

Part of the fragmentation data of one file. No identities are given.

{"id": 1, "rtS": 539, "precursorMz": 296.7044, "ions": {"296.7050": 100}}

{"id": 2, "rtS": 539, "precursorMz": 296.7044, "ions": {"124.1068": 39,"126.0897": 38,"131.0856": 57,"132.0753": 27,"146.0953": 62,"174.1281": 44,"180.0781": 54,"184.0683": 28,"187.0779": 49,"214.1091": 49,"221.1122": 53,"222.1174": 50,"252.1329": 29,"261.1640": 74,"265.1342": 38,"273.1686": 100,"282.1845": 44,"296.7077": 38}}

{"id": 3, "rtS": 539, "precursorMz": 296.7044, "ions": {"105.0709": 77,"114.0417": 46,"129.0719": 100,"139.1270": 39,"144.0775": 82,"150.0977": 34,"166.1592": 88,"182.1098": 55,"186.1199": 50,"194.0990": 40,"196.1061": 70,"204.1007": 61,"210.0831": 44,"215.1117": 37,"239.1503": 34,"252.1629": 45,"292.1609": 36,"296.7056": 35}}

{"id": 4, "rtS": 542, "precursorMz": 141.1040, "ions": {"140.0965": 7,"141.1040": 100}}

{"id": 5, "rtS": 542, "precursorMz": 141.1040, "ions": {"113.9922": 3,"115.0525": 11,"117.0578": 7,"129.0718": 18,"133.0875": 5,"141.1043": 100}}

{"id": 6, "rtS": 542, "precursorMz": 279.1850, "ions": {"279.1854": 100}}

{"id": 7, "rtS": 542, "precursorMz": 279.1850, "ions": {"110.0959": 100,"122.0972": 30,"124.1095": 26,"130.0653": 46,"143.0823": 26,"144.0812": 24,"158.0946": 33,"168.0773": 29,"170.0951": 87,"180.0750": 30,"206.0958": 22,"208.1081": 29,"210.1275": 31,"220.1114": 42,"237.1402": 27,"253.1683": 68,"254.1647": 23,"279.1858": 81}}

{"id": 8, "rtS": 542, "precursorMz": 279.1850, "ions": {"108.0798": 35,"110.0941": 100,"120.0768": 24,"122.0951": 51,"124.1115": 27,"136.1135": 21,"144.0820": 40,"156.0799": 28,"168.0782": 49,"170.0975": 54,"171.0868": 31,"180.0759": 44,"186.1180": 22,"208.1131": 27,"236.1390": 34,"253.1693": 94,"254.1688": 48,"279.1819": 44}}

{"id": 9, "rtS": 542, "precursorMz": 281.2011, "ions": {"281.2015": 100}}

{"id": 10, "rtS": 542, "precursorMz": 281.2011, "ions": {"110.0910": 5,"122.0920": 2,"124.1102": 1,"130.0625": 2,"133.1036": 2,"144.0813": 2,"146.0957": 2,"156.0807": 1,"158.0960": 4,"170.0879": 2,"180.0765": 3,"182.0932": 3,"194.0920": 3,"221.1079": 2,"237.1368": 1,"253.1658": 3,"254.1748": 2,"281.1982": 100}}

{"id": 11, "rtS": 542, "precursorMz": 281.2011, "ions": {"107.0649": 5,"108.0781": 5,"110.0950": 18,"111.0991": 3,"119.0840": 3,"128.0609": 3,"129.0707": 5,"134.0930": 4,"148.0999": 3,"158.0947": 5,"170.0934": 3,"171.1117": 3,"180.0742": 7,"236.1389": 5,"253.1769": 7,"254.1643": 5,"265.1660": 3,"281.2003": 100}}

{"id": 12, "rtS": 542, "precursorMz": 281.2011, "ions": {"110.0926": 10,"124.0710": 5,"124.1068": 5,"130.0673": 9,"144.0808": 15,"146.0580": 10,"154.0712": 10,"163.0604": 11,"193.0781": 9,"194.0943": 3,"197.1133": 5,"206.0945": 7,"209.1000": 4,"216.1674": 5,"223.1940": 3,"253.1710": 5,"265.1758": 9,"281.2022": 100}}

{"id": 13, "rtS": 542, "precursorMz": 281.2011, "ions": {"110.0953": 9,"122.0941": 12,"130.0671": 5,"136.1078": 5,"146.0615": 9,"150.1273": 5,"153.0695": 7,"167.0638": 7,"168.0712": 5,"170.0930": 8,"197.0741": 11,"208.1084": 7,"221.0654": 4,"222.1226": 16,"236.1459": 4,"253.1587": 9,"265.1607": 6,"281.2011": 100}}

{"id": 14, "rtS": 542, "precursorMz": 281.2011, "ions": {"124.1086": 13,"144.0780": 11,"145.0769": 14,"146.0567": 9,"156.0795": 8,"158.0902": 11,"166.1148": 8,"170.0931": 10,"183.0683": 6,"194.0999": 9,"198.1266": 7,"208.1071": 9,"212.0984": 10,"217.0755": 13,"236.1441": 7,"253.1682": 6,"264.7023": 7,"281.1985": 100}}

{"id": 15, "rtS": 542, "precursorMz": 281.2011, "ions": {"111.1061": 6,"144.0832": 5,"145.0472": 1,"155.0768": 8,"156.0785": 14,"158.0955": 4,"159.0968": 11,"169.0867": 2,"170.0978": 11,"171.0955": 4,"183.0996": 1,"206.0851": 2,"207.0978": 2,"218.1101": 14,"236.1418": 3,"241.1414": 6,"253.1650": 7,"281.1989": 100}}

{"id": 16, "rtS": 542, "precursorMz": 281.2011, "ions": {"144.0743": 8,"145.0843": 5,"152.1370": 2,"169.0873": 3,"170.0951": 9,"181.0823": 3,"181.1212": 11,"182.0907": 5,"222.1124": 3,"253.1722": 3,"254.1650": 7,"281.2003": 100}}

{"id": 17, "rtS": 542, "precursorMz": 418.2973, "ions": {"418.2976": 100}}

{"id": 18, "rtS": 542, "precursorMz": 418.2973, "ions": {"102.1295": 70,"105.9157": 14,"110.0950": 10,"128.0625": 18,"188.0919": 10,"212.1370": 11,"253.1631": 9,"254.1752": 14,"281.2011": 100,"281.8315": 12,"282.1932": 19,"282.9814": 9,"283.2062": 23,"289.9251": 7,"299.1163": 13,"316.1852": 11,"396.4817": 6,"397.9759": 5}}

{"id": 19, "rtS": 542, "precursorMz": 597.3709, "ions": {"597.3704": 100}}

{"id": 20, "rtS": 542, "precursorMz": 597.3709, "ions": {"136.1131": 5,"173.7998": 3,"253.1608": 18,"281.2008": 100,"282.1981": 30,"554.9916": 2,"555.7111": 3}}

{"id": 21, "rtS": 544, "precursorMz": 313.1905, "ions": {"311.1808": 7,"313.1902": 100}}

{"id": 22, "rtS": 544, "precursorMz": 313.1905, "ions": {"105.0686": 49,"117.0534": 21,"124.1115": 18,"131.0514": 24,"142.0624": 20,"144.0745": 24,"146.0587": 24,"159.0649": 16,"160.0765": 100,"161.0760": 38,"166.1226": 18,"173.0838": 25,"188.0988": 32,"199.0936": 26,"220.0959": 20,"223.1222": 18,"252.1340": 20,"295.1705": 15}}

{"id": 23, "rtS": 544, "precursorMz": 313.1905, "ions": {"103.0719": 39,"117.0718": 15,"132.0790": 34,"138.0838": 21,"143.0705": 31,"144.0818": 46,"154.1236": 18,"160.0738": 100,"161.0639": 22,"162.0867": 12,"182.1038": 16,"183.0921": 15,"193.0918": 13,"208.1077": 20,"212.1026": 23,"225.1069": 30,"258.0869": 11,"267.1552": 30}}

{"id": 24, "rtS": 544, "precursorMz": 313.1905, "ions": {"121.1042": 12,"144.0822": 40,"152.1079": 10,"156.1342": 19,"157.0846": 21,"159.0643": 16,"160.0765": 100,"161.0783": 21,"170.1176": 8,"172.0761": 14,"179.0893": 11,"179.7914": 10,"183.0691": 9,"221.0756": 9,"268.1124": 11,"281.1644": 9,"295.1718": 8,"313.1875": 43}}

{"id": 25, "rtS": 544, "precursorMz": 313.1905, "ions": {"102.1320": 16,"115.0527": 20,"124.1124": 36,"127.0520": 20,"144.0754": 33,"160.0311": 19,"160.0776": 100,"161.0777": 19,"188.0954": 27,"197.1142": 28,"221.0762": 18,"223.1028": 18,"234.1260": 18,"238.0794": 15,"267.1451": 16,"268.1122": 15,"297.1942": 32,"313.1881": 39}}

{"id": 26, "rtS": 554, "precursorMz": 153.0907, "ions": {"153.0907": 100}}

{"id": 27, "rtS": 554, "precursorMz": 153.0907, "ions": {"107.0818": 100,"128.0605": 66,"128.0963": 19,"129.0687": 40}}

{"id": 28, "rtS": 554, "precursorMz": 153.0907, "ions": {"107.0793": 47,"110.0935": 29,"111.0748": 100,"111.1110": 13,"127.0623": 17,"129.0643": 90,"140.0804": 27}}

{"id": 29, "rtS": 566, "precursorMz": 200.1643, "ions": {"102.1281": 100,"103.1310": 8,"140.0963": 5,"141.1035": 2,"170.1063": 4,"200.1641": 2}}

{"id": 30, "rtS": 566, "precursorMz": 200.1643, "ions": {"106.0748": 13,"109.0619": 22,"114.9231": 15,"116.9442": 12,"124.1094": 42,"125.1051": 19,"127.0434": 17,"140.1127": 6,"148.1837": 4,"152.1054": 8,"156.0697": 37,"157.0995": 9,"170.0645": 11,"183.9646": 18,"200.1621": 100}}

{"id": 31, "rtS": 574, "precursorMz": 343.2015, "ions": {"339.2068": 69,"340.2102": 16,"341.2051": 3,"343.2016": 100}}

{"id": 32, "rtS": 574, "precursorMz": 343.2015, "ions": {"107.0840": 4,"111.0809": 15,"115.0540": 6,"132.0783": 3,"143.0649": 4,"146.0585": 6,"159.0699": 3,"160.0742": 100,"161.0759": 13,"170.0586": 3,"174.0520": 5,"174.0878": 6,"184.0733": 4,"196.0773": 3,"221.0885": 4,"239.1244": 3,"249.1121": 4,"312.1664": 8}}

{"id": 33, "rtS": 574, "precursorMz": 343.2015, "ions": {"110.0963": 4,"111.0757": 10,"115.0559": 10,"131.0467": 9,"132.0791": 8,"135.0768": 11,"147.0689": 6,"148.0703": 8,"160.0748": 100,"161.0751": 6,"174.0548": 5,"175.0544": 5,"210.0933": 3,"212.1037": 3,"212.1517": 6,"220.1106": 6,"253.1465": 5,"255.0883": 8}}

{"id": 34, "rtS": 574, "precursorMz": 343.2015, "ions": {"115.0527": 11,"116.0430": 6,"127.0734": 17,"143.0686": 8,"155.1603": 13,"160.0729": 100,"161.0746": 18,"171.0748": 14,"174.0627": 6,"184.0824": 6,"185.1357": 5,"199.0748": 7,"207.1043": 5,"238.1280": 8,"239.1260": 10,"246.0853": 5,"287.1475": 7,"313.1678": 11}}

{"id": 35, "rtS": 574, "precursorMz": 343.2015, "ions": {"109.0982": 2,"111.0772": 22,"133.0635": 6,"146.0582": 2,"160.0745": 100,"161.0748": 7,"174.0955": 2,"183.8869": 6,"186.0908": 4,"210.0726": 4,"211.1004": 6,"242.1300": 6,"268.1364": 6,"283.1295": 3,"285.1403": 4,"299.1674": 4,"300.1628": 4,"307.6649": 10}}

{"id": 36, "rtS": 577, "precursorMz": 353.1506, "ions": {"353.1495": 100}}

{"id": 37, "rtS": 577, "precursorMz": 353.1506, "ions": {"105.0313": 56,"107.0805": 49,"108.0825": 47,"130.0630": 51,"132.0437": 92,"142.0745": 46,"144.0796": 38,"160.0744": 78,"164.0701": 100,"168.0801": 53,"188.0700": 46,"196.0759": 37,"235.1123": 34,"250.1414": 65,"267.1448": 47,"295.1745": 55,"305.1682": 35,"323.1776": 67}}

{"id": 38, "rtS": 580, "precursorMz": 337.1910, "ions": {"313.1906": 13,"314.1937": 3,"315.1947": 2,"316.1870": 3,"329.1856": 3,"331.1920": 82,"332.1947": 10,"337.1911": 100}}

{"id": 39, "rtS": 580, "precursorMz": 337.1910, "ions": {"130.0633": 23,"156.0812": 27,"180.0780": 22,"181.0854": 13,"182.0967": 16,"194.0941": 16,"196.1138": 18,"197.1048": 66,"208.1081": 32,"223.1261": 17,"224.1275": 23,"225.1374": 100,"226.1417": 20,"251.1538": 21,"263.1529": 23,"305.1629": 64,"306.1623": 14,"337.1880": 15}}

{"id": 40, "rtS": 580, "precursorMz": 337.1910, "ions": {"110.0961": 36,"122.0944": 28,"130.0635": 35,"142.0590": 18,"160.0748": 22,"168.0861": 19,"194.1069": 19,"196.1120": 18,"197.1079": 64,"202.0841": 16,"208.1131": 58,"222.1300": 19,"223.1284": 29,"225.1402": 84,"251.1509": 43,"305.1656": 100,"307.1764": 16,"337.1891": 28}}

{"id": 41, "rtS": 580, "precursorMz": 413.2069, "ions": {"413.2066": 100}}

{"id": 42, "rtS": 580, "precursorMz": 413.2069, "ions": {"108.0855": 13,"116.0457": 26,"138.0551": 13,"144.0405": 14,"176.0694": 53,"196.0721": 16,"206.0890": 18,"221.1012": 13,"222.1409": 15,"234.0852": 25,"235.0871": 16,"254.0881": 15,"258.0813": 14,"294.1518": 15,"307.1477": 13,"316.1310": 26,"340.1649": 20,"413.2068": 100}}

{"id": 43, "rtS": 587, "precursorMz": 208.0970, "ions": {"102.1283": 100,"103.1311": 8,"140.0964": 8,"169.0764": 3,"170.1065": 7,"171.1015": 13,"208.0966": 2}}

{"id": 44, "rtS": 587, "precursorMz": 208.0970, "ions": {"103.0508": 26,"117.0606": 61,"118.0607": 32,"121.0873": 13,"130.0625": 100,"131.0655": 64,"133.0493": 9,"133.1073": 5,"141.9657": 8,"144.0829": 4,"146.0934": 6,"158.0554": 64,"159.0582": 13,"167.0662": 12,"174.0645": 10,"176.0684": 11,"180.0805": 32,"190.0817": 60}}

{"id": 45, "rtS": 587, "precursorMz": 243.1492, "ions": {"243.1487": 100}}

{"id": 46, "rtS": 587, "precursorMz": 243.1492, "ions": {"100.0754": 11,"140.9032": 5,"143.0785": 25,"144.0399": 14,"144.0813": 100,"155.0764": 12,"173.0351": 14,"193.0109": 19,"196.1087": 6,"200.1059": 14,"216.1123": 7,"243.1506": 33}}

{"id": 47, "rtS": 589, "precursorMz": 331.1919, "ions": {"309.1930": 3,"310.1924": 1,"311.1873": 2,"312.1837": 1,"313.1913": 16,"314.1939": 4,"315.1938": 4,"316.1895": 3,"317.1883": 1,"318.1869": 1,"319.1915": 1,"322.1871": 1,"323.1805": 1,"324.1858": 1,"325.1919": 1,"327.1869": 1,"329.1853": 2,"331.1925": 100}}

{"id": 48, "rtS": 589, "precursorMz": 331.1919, "ions": {"121.0669": 13,"128.0593": 15,"132.0613": 19,"144.0791": 12,"147.0969": 18,"157.0897": 17,"165.0780": 23,"180.0988": 100,"181.0886": 21,"182.1072": 26,"210.1308": 13,"217.0762": 14,"224.1323": 12,"262.1126": 12,"264.1324": 14,"300.1681": 13,"316.1862": 14,"323.1673": 15}}

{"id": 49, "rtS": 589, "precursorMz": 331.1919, "ions": {"124.1160": 54,"134.0579": 55,"134.0971": 76,"136.1062": 58,"148.0804": 53,"154.0632": 47,"171.0943": 26,"180.1001": 100,"183.0966": 31,"184.0836": 35,"188.0758": 44,"192.0982": 27,"199.0856": 27,"210.1120": 46,"234.1225": 67,"252.0998": 30,"270.0870": 78,"300.1261": 70}}

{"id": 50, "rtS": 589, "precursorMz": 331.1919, "ions": {"107.0670": 37,"108.0814": 21,"112.0964": 30,"135.0986": 60,"144.0819": 26,"146.0935": 21,"148.1120": 20,"149.1195": 52,"156.0816": 42,"158.0947": 48,"162.1305": 23,"165.0827": 52,"170.0995": 26,"180.1048": 100,"195.0792": 29,"198.0930": 52,"208.1234": 38,"260.1369": 31}}

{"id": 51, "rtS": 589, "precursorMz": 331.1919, "ions": {"106.0468": 88,"132.0609": 100,"135.0660": 44,"135.0993": 78,"143.0664": 39,"146.0960": 67,"154.0667": 72,"180.1063": 76,"198.1291": 81,"210.1033": 85,"220.1107": 33,"221.1031": 47,"225.0927": 31,"235.1324": 36,"236.1188": 36,"263.1187": 33,"272.1485": 71,"319.1510": 35}}

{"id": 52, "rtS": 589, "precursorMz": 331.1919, "ions": {"111.0795": 40,"115.0531": 29,"122.0919": 22,"123.0950": 41,"124.1190": 38,"130.0647": 100,"135.0987": 26,"139.0677": 41,"150.0990": 25,"157.0854": 24,"180.1019": 25,"181.1026": 24,"183.0788": 21,"205.0881": 49,"211.1289": 32,"212.0980": 21,"263.1074": 38,"288.1418": 25}}

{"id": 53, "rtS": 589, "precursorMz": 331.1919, "ions": {"110.0950": 18,"124.1059": 23,"135.1079": 45,"144.0769": 63,"159.1080": 18,"160.0782": 15,"160.1176": 12,"174.0873": 18,"180.0974": 100,"186.0993": 34,"188.1038": 11,"197.0824": 18,"198.0918": 29,"198.1499": 32,"233.0816": 10,"238.1409": 11,"267.1360": 13,"279.1428": 11}}

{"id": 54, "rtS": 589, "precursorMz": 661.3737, "ions": {"661.3742": 100}}

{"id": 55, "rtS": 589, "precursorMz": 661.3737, "ions": {"124.1165": 38,"135.1012": 33,"136.1072": 67,"158.0886": 30,"178.0809": 53,"180.1066": 100,"186.0926": 34,"198.0923": 42,"204.1013": 32,"210.0909": 31,"222.1383": 45,"237.1402": 40,"238.1401": 38,"317.1359": 34,"366.1778": 33,"488.2451": 38,"534.2758": 31,"610.0424": 39}}

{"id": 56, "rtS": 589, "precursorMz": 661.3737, "ions": {"129.0710": 81,"136.1142": 55,"149.1207": 55,"180.0946": 45,"181.0977": 60,"198.0841": 96,"226.1505": 50,"237.1380": 66,"249.1148": 43,"253.1655": 65,"279.1778": 44,"324.1153": 80,"327.1671": 49,"378.1752": 46,"407.2027": 67,"535.2811": 67,"557.2925": 69,"661.3686": 100}}

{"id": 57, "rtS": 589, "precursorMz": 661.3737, "ions": {"120.0705": 65,"152.1072": 100,"170.0989": 42,"174.0922": 64,"180.0967": 74,"220.1193": 76,"232.0690": 32,"236.1211": 58,"237.1290": 46,"279.1607": 63,"294.2021": 66,"345.1560": 65,"381.1713": 33,"394.1927": 56,"494.2756": 57,"555.5769": 34,"556.2761": 38,"661.3669": 80}}

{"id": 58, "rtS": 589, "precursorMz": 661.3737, "ions": {"121.0880": 25,"148.0790": 16,"149.1258": 15,"165.0919": 100,"180.1023": 40,"204.0976": 36,"234.1225": 21,"253.1671": 39,"257.7596": 14,"318.1325": 19,"352.1577": 15,"408.2045": 27,"421.1953": 15,"525.2574": 18,"591.2691": 16,"628.1144": 13,"631.3355": 24,"661.3668": 20}}

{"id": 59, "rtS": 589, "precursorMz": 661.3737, "ions": {"156.0648": 32,"165.0693": 40,"181.1013": 36,"198.1028": 44,"199.0940": 54,"210.0868": 26,"222.1126": 24,"237.1384": 100,"238.1355": 31,"302.0995": 33,"368.1724": 29,"386.1773": 26,"393.2045": 43,"395.2198": 26,"519.2355": 30,"570.3058": 30,"631.3378": 33,"632.3736": 34}}

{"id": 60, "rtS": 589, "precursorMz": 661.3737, "ions": {"156.1091": 22,"181.1037": 86,"224.1272": 94,"235.0867": 40,"237.1362": 100,"252.1580": 25,"274.0874": 21,"319.1397": 31,"399.1869": 21,"451.2684": 33,"470.2098": 34,"513.2271": 27,"516.2907": 17,"554.2614": 17,"601.3288": 22,"630.3405": 27,"631.3355": 37,"644.3522": 19}}

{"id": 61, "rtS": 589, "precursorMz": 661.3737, "ions": {"146.0946": 52,"159.1062": 13,"177.1126": 21,"180.1034": 100,"181.1005": 22,"237.1329": 26,"251.1183": 22,"328.3892": 15,"351.6991": 14,"405.1533": 17,"432.2805": 19,"436.2268": 43,"452.2474": 35,"472.2723": 22,"522.2921": 17,"545.3332": 17,"557.3367": 13,"632.3477": 23}}

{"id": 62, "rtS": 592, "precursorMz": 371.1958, "ions": {"367.2018": 7,"368.2024": 3,"371.1963": 100}}

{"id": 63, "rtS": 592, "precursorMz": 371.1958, "ions": {"108.0782": 43,"118.0665": 14,"134.0616": 18,"142.0687": 18,"158.0945": 10,"160.0740": 100,"161.0820": 17,"181.1998": 9,"186.0856": 8,"202.1022": 11,"227.0927": 15,"267.1420": 8,"268.1014": 14,"276.1047": 10,"283.1845": 18,"353.1781": 11,"354.1725": 19,"371.1985": 19}}

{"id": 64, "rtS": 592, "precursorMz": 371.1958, "ions": {"104.0504": 53,"123.1009": 64,"132.0791": 95,"144.0402": 72,"145.0520": 75,"156.0845": 43,"160.0749": 83,"161.0838": 60,"178.0754": 53,"186.0753": 53,"190.0794": 47,"195.0579": 66,"248.1012": 58,"263.1125": 68,"284.1283": 64,"296.1274": 98,"310.1518": 53,"353.1883": 100}}

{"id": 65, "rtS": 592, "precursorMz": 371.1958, "ions": {"115.0501": 100,"118.0617": 97,"121.0453": 44,"132.0502": 45,"132.0842": 62,"142.0629": 39,"144.0747": 91,"145.0646": 60,"147.0640": 57,"158.0549": 49,"188.0792": 85,"213.1302": 52,"267.1469": 82,"281.0492": 43,"293.1226": 47,"295.1824": 42,"310.1233": 69,"353.1793": 83}}

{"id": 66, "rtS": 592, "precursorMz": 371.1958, "ions": {"110.0989": 72,"117.0583": 54,"118.0663": 42,"123.0964": 46,"132.0453": 90,"139.0355": 51,"152.0776": 40,"160.0744": 67,"238.1426": 29,"241.1080": 78,"254.1238": 42,"262.1234": 41,"283.1307": 31,"296.1347": 73,"310.1457": 42,"326.2062": 28,"353.1831": 41,"354.1894": 100}}

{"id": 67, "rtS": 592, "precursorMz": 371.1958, "ions": {"102.1283": 21,"111.0434": 24,"117.0532": 23,"118.0645": 22,"146.0946": 21,"160.0747": 100,"238.1236": 17,"253.0752": 20,"254.0877": 29,"257.1530": 19,"260.0730": 16,"264.1308": 19,"282.1162": 40,"296.1171": 28,"309.1502": 16,"326.1550": 16,"353.1797": 28,"355.1628": 16}}

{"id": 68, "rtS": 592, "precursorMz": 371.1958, "ions": {"108.0780": 43,"130.0632": 37,"132.0773": 57,"172.0909": 30,"191.0509": 31,"197.0743": 35,"224.0876": 37,"234.0837": 52,"277.1313": 62,"295.1124": 65,"296.1196": 38,"308.1199": 50,"310.1492": 66,"313.1569": 100,"321.1602": 51,"324.1441": 27,"339.1765": 28,"353.1814": 44}}

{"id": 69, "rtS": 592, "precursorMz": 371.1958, "ions": {"110.0933": 23,"119.0682": 15,"122.0992": 28,"132.0485": 27,"133.0639": 21,"134.0532": 16,"142.0632": 19,"160.0774": 100,"175.0902": 28,"210.0810": 14,"214.1464": 20,"238.1098": 13,"246.0718": 11,"255.1039": 22,"262.1571": 14,"293.1634": 14,"310.1357": 40,"353.1801": 10}}

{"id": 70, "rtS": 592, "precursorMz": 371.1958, "ions": {"108.0768": 91,"117.0507": 22,"132.0786": 23,"142.0642": 45,"160.0732": 100,"162.0911": 30,"181.0871": 30,"182.1111": 24,"197.0612": 43,"210.0861": 27,"222.0856": 22,"224.0639": 19,"224.1020": 33,"248.0942": 24,"254.0716": 20,"266.1467": 19,"279.1048": 39,"295.1069": 29}}

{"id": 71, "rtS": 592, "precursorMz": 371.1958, "ions": {"107.0899": 52,"108.0800": 100,"118.0591": 37,"142.0689": 42,"160.0721": 67,"161.0685": 57,"174.9973": 57,"177.0319": 35,"180.0955": 31,"210.0966": 31,"213.0674": 30,"228.0777": 36,"228.1113": 65,"255.1339": 31,"262.0986": 31,"282.1119": 34,"314.1053": 34,"324.1508": 45}}

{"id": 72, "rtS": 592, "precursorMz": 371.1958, "ions": {"102.1312": 18,"108.0799": 100,"109.0815": 17,"160.0721": 56,"161.0730": 47,"201.0966": 16,"213.0969": 27,"225.1135": 13,"226.1049": 19,"230.0916": 13,"250.1171": 16,"256.1359": 20,"267.1629": 17,"281.1031": 22,"296.1227": 31,"310.1343": 21,"311.1829": 14,"353.1740": 11}}

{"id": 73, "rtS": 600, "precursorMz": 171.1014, "ions": {"170.1068": 38,"171.1018": 100}}

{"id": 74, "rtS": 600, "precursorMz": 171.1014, "ions": {"100.9320": 14,"107.0866": 100,"109.1051": 29,"117.0656": 8,"125.0895": 25,"126.9689": 29,"135.0792": 20,"141.0996": 12,"143.0570": 30,"169.0869": 6}}
